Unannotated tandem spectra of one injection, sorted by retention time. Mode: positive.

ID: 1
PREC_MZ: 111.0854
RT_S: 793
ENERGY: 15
111.085 999
95.054 358
79.046 337
83.928 302
END

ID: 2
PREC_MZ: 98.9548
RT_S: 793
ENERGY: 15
59.267 999
58.572 908
END

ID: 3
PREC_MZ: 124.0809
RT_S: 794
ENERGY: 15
124.083 999
122.089 332
END

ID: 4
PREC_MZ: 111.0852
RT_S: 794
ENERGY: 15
111.085 999
84.938 171
END

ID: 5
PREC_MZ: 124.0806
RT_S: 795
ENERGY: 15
80.045 999
124.082 829
98.065 340
END

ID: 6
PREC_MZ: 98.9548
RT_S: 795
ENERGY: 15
95.015 999
88.803 766
END

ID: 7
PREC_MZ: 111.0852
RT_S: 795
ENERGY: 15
98.953 999
111.086 499
72.929 250
END

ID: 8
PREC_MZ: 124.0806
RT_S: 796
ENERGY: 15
112.081 999
86.053 489
109.071 468
107.052 340
85.071 319
108.075 298
END

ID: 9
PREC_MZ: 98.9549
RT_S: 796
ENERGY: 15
66.676 999
51.270 742
51.626 657
END

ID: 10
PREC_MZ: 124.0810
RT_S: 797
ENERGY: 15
104.046 999
83.056 400
END

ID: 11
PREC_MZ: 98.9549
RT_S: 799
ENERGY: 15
66.567 999
END

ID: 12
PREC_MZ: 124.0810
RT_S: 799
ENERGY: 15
105.064 999
83.054 779
97.071 649
124.080 585
85.043 503
END

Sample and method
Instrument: Waters SYNAPT G2-S
